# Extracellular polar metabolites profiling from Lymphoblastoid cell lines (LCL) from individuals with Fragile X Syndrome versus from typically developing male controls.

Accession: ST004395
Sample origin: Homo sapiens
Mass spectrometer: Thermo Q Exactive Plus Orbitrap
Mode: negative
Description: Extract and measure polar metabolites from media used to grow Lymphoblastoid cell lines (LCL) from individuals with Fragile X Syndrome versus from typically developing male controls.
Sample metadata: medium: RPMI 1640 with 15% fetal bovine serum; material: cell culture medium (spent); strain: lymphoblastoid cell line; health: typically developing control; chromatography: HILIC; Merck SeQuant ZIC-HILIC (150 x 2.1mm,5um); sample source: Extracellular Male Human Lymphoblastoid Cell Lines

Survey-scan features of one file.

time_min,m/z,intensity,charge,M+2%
10.96,158.035,1.1e5,-,-
10.96,205.072,1.1e5,-,-
10.96,191.057,1.1e5,-,-
10.96,237.089,1.1e5,-,-
10.96,151.061,1.0e5,-,-
10.96,199.073,1.0e5,-,-
10.96,203.093,1.0e5,-,-
10.96,226.073,1.0e5,-,-
10.96,204.088,9.9e4,-,-
10.96,135.030,9.7e4,-,-
10.96,143.035,9.2e4,-,-
10.96,142.040,8.9e4,-,-
10.96,243.100,8.8e4,-,-
10.96,217.984,8.7e4,-,-
10.96,241.084,8.7e4,-,-
10.96,96.055,8.5e4,-,-
10.96,162.077,8.0e4,-,-
10.96,176.046,7.9e4,-,-
10.96,232.083,7.9e4,-,-
10.96,185.046,7.8e4,-,-
10.96,177.041,7.7e4,-,-
10.96,115.029,7.3e4,-,-
10.96,239.105,7.0e4,-,-
10.96,230.104,6.9e4,-,-
10.96,176.057,6.9e4,-,-
10.96,212.057,6.8e4,-,-
10.96,203.057,6.8e4,-,-
10.96,255.100,6.8e4,-,-
10.96,242.104,6.7e4,-,-
10.96,188.093,6.7e4,-,-
10.96,223.073,6.4e4,-,-
10.96,117.045,6.3e4,-,-
10.96,253.084,6.2e4,-,-
10.96,170.046,6.0e4,-,-
10.96,224.094,5.9e4,-,-
10.96,220.083,5.9e4,-,-
10.96,240.089,5.7e4,-,-
10.96,189.040,5.5e4,-,-
10.96,176.082,5.3e4,-,-
10.96,201.089,5.2e4,-,-
10.96,162.030,5.1e4,-,-
10.96,230.068,5.0e4,-,-
10.96,224.057,4.8e4,-,-
10.96,227.068,4.8e4,-,-
10.96,227.104,4.8e4,-,-
10.96,222.078,4.8e4,-,-
10.96,244.084,4.7e4,-,-
10.96,259.095,4.6e4,-,-
10.98,353.899,1.3e5,1,4
11.01,132.029,6.7e4,-,-
11.01,294.993,7.4e4,-,-
11.03,184.954,8.4e4,-,-
11.03,130.022,8.1e4,-,-
11.04,336.868,4.9e4,-,-
11.06,216.918,1.4e5,-,-
11.06,158.934,7.9e4,-,-
11.06,172.051,5.0e4,-,-
11.11,272.883,9.8e4,-,-
11.11,97.028,4.6e4,-,-
11.13,158.943,8.6e4,-,-
11.13,205.035,4.7e4,-,-
11.15,118.950,8.1e4,-,-
11.15,175.024,7.7e4,-,-
11.18,83.024,4.4e5,-,-
11.18,136.948,5.9e4,-,-
11.18,176.941,4.9e4,-,-
11.18,135.970,4.6e4,-,-
11.20,117.927,3.0e5,1,-
11.20,224.915,6.7e4,-,-
11.20,162.959,6.6e4,-,-
11.20,174.946,6.1e4,-,-
11.20,194.946,5.0e4,-,-
11.23,176.935,5.0e4,-,-
11.28,272.078,8.0e4,-,-
11.28,94.003,5.4e4,-,-
11.28,196.903,4.7e4,-,-
11.35,136.050,4.2e5,-,-
11.35,82.028,4.0e5,-,-
11.35,216.928,1.3e5,-,-
11.35,98.035,6.5e4,-,-
11.35,128.071,6.0e4,-,-
11.35,143.035,5.7e4,-,-
11.35,79.029,4.7e4,-,-
11.45,91.029,4.5e5,-,-
11.45,115.920,6.0e4,-,-
11.47,131.075,7.8e4,-,-
11.50,131.089,7.5e4,-,-
11.50,239.016,5.4e4,-,-
11.50,231.006,4.9e4,-,-
11.52,251.041,2.8e5,1,-
11.52,171.074,1.4e5,-,-
11.52,273.024,7.6e4,-,-
11.52,371.000,5.5e4,-,-
11.52,161.092,4.8e4,-,-
11.52,277.039,4.6e4,-,-
11.57,132.078,1.3e5,-,-
11.57,146.045,7.3e4,-,-
11.57,405.113,6.1e4,-,-
11.57,303.153,5.3e4,1,-
11.59,98.023,3.5e5,-,-
